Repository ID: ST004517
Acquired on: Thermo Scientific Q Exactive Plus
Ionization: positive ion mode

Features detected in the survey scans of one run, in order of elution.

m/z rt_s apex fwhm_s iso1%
218.1497 42 1.9e6 4 -
133.0970 42 1.5e6 3 -
248.1602 42 1.5e6 3 -
160.0841 42 1.5e6 4 -
121.0682 42 1.5e6 4 -
174.0997 42 1.4e6 3 -
114.0604 42 1.3e6 4 -
270.1194 42 1.3e6 3 -
389.1659 42 1.2e6 3 -
376.1820 42 1.2e6 3 -
244.1289 42 1.1e6 4 -
224.1133 42 1.1e6 4 -
349.1714 42 1.1e6 2 -
107.0527 42 1.0e6 6 -
188.5947 42 1.0e6 3 -
148.1097 42 9.9e5 3 -
212.1027 42 9.8e5 4 -
195.6025 42 9.2e5 4 -
182.0972 42 8.9e5 4 -
101.5628 42 8.9e5 4 -
146.0810 42 8.7e5 5 -
116.5736 42 8.1e5 4 -
333.1763 42 7.9e5 4 -
284.1350 42 7.6e5 3 -
203.6000 42 7.5e5 3 -
115.5784 42 7.4e5 4 -
372.1507 42 6.7e5 2 -
161.1283 42 6.6e5 3 -
471.2178 42 6.4e5 3 -
202.1182 42 5.5e5 3 -
227.1136 42 3.7e6 4 11
193.0893 42 3.6e6 4 22
123.5940 42 1.6e6 5 -
134.0578 42 1.0e6 3 -
170.0922 42 9.2e5 4 -
143.5789 42 7.2e5 4 -
241.1291 42 6.6e5 6 -
157.0738 42 5.9e5 3 -
131.5733 43 1.5e6 7 -
211.1414 43 1.3e6 4 -
175.1265 43 5.9e5 3 -
152.0680 43 5.2e5 4 -
175.1251 43 5.1e5 3 -
235.0565 44 1.8e6 3 -
185.1145 44 9.9e5 4 -
193.1308 44 8.3e5 4 -
194.0324 44 4.9e5 3 -
266.1593 45 3.9e6 3 -
144.6175 45 1.3e6 4 -
284.1213 45 1.2e6 4 -
268.1627 45 7.6e5 4 -
413.2654 45 6.6e5 4 -
865.2776 45 5.8e5 4 -
145.5763 46 4.1e6 3 -
601.1934 46 3.8e6 2 -
246.1809 46 3.5e6 4 -
867.2362 46 3.2e6 3 -
220.0925 46 2.7e6 4 -
163.0710 46 2.4e6 3 -
193.0814 46 1.7e6 4 -
122.5735 46 1.6e6 2 -
108.5705 46 1.5e6 9 -
190.0818 46 1.2e6 4 -
1013.3145 46 1.0e6 4 -
189.0922 46 1.0e6 2 -
99.5834 46 9.7e5 4 -
174.0871 46 8.9e5 3 -
347.1666 46 8.8e5 5 -
377.1771 46 6.1e5 2 -
756.2747 46 3.3e6 2 -
276.1549 46 3.3e6 4 -
91.0580 46 3.1e6 3 -
198.1233 46 2.9e6 4 -
271.1032 46 2.8e6 5 -
557.1466 46 2.8e6 3 -
261.1189 46 2.5e6 4 -
106.0860 46 2.4e6 3 -
184.0729 46 2.2e6 3 -
319.1606 46 2.1e6 7 -
286.1391 46 2.0e6 5 -
962.3174 46 1.8e6 3 -
257.1238 46 1.8e6 4 -
285.1187 46 1.5e6 4 -
685.2578 46 1.5e6 4 -
813.2962 46 1.3e6 3 -
115.0863 46 1.3e6 5 -
277.1388 46 1.1e6 4 -
101.0707 46 9.8e5 3 -
846.3056 46 8.7e5 9 -
934.3237 46 5.8e5 4 -
205.0680 47 3.9e6 3 -
487.1641 47 3.7e6 5 -
305.1338 47 3.6e6 4 -
118.0608 47 3.5e6 2 -
721.2354 47 3.4e6 3 -
666.2432 47 3.1e6 2 -
432.1701 47 3.0e6 4 -
735.2508 47 2.8e6 3 -
284.0849 47 2.7e6 3 -
113.0706 47 2.5e6 2 -
213.0477 47 2.5e6 3 -
376.1454 47 2.4e6 4 -
266.1230 47 2.2e6 2 -
462.1806 47 2.2e6 4 -
173.0554 47 1.9e6 3 -
976.3328 47 1.8e6 3 -
126.0217 47 1.8e6 6 -
594.2223 47 1.7e6 4 -
149.0574 47 1.7e6 3 -
252.1075 47 1.5e6 3 -
624.2334 47 1.5e6 3 -
342.1396 47 1.4e6 4 -
131.0335 47 1.3e6 3 -
434.2238 47 1.3e6 3 -
278.0980 47 1.2e6 4 -
1193.3769 47 1.2e6 3 -
189.0865 47 1.2e6 7 -
695.2338 47 1.1e6 3 -
707.2197 47 1.1e6 3 -
335.1190 47 1.1e6 3 -
289.1502 47 1.1e6 6 -
181.1074 47 1.0e6 6 -
145.0605 47 9.1e5 4 -
551.0840 47 8.8e5 4 -
305.1087 47 8.5e5 3 -
651.2444 47 7.6e5 3 -
328.1243 47 7.5e5 4 -
259.1397 47 7.1e5 5 -
883.2860 47 6.9e5 3 -
536.2173 47 6.3e5 3 -
315.0791 48 3.3e6 3 -
374.1648 48 3.1e6 6 -
81.0335 48 3.0e6 5 -
109.0281 48 2.4e6 6 -
363.1137 48 2.4e6 4 -
195.0859 48 2.3e6 5 -
198.0880 48 2.2e6 5 -
129.0656 48 2.0e6 3 -
1031.3252 48 1.7e6 3 -
206.1515 48 1.7e6 3 -
281.0796 48 1.5e6 2 -
140.0679 48 1.4e6 4 -
709.2485 48 1.2e6 3 -
192.0863 48 1.2e6 3 -
871.3019 48 1.2e6 3 -
547.1966 48 1.1e6 3 -
164.0915 48 1.1e6 3 -
343.1228 48 1.0e6 6 -
141.0544 48 9.6e5 6 -
357.1385 48 9.5e5 6 -
314.1078 48 9.4e5 3 -
257.0738 48 8.7e5 3 -
91.0387 48 8.4e5 4 -
301.1500 48 8.1e5 6 -
241.0306 48 7.8e5 5 -
404.1764 48 7.8e5 5 -
869.2726 48 6.0e5 3 -
684.2541 48 3.9e6 5 -
375.0524 48 3.4e6 3 -
175.0710 48 2.8e6 3 -
407.1762 48 2.8e6 3 -
336.1031 48 2.7e6 3 -
180.0863 48 2.6e6 3 -
144.0652 48 2.6e6 4 -
531.2014 48 2.1e6 3 -
505.1748 48 2.0e6 6 29
218.1496 48 1.9e6 3 -
139.0579 48 1.8e6 4 -
422.1049 48 1.7e6 3 -
293.0973 48 1.6e6 4 -
220.0813 48 1.5e6 4 -
274.0916 48 1.5e6 5 -
366.1389 48 1.4e6 4 -
649.2171 48 1.3e6 6 -
418.1542 48 1.1e6 4 -
99.0438 48 1.0e6 6 -
667.2254 48 9.2e5 4 -
212.1125 48 9.1e5 3 -
390.1611 48 9.0e5 3 -
256.1021 48 8.8e5 3 -
489.1914 48 8.4e5 3 -
103.0387 48 7.5e5 13 -
402.1603 48 7.2e5 3 -
350.1186 49 3.8e6 3 -
369.1495 49 3.8e6 3 -
377.1294 49 2.5e6 4 -
260.0527 49 1.4e6 3 -
448.1652 49 9.9e5 5 -
322.1238 49 9.7e5 3 -
126.0660 49 8.9e5 3 -
178.0707 49 6.1e5 3 -
87.0439 49 6.1e5 12 -
246.1080 50 4.0e6 3 -
102.0628 50 4.0e6 2 -
349.1344 50 3.5e6 6 -
264.0709 50 2.9e6 3 -
150.0771 50 2.5e6 3 -
501.2274 50 2.3e6 3 -
83.0492 50 2.2e6 3 -
333.1396 50 1.9e6 5 -
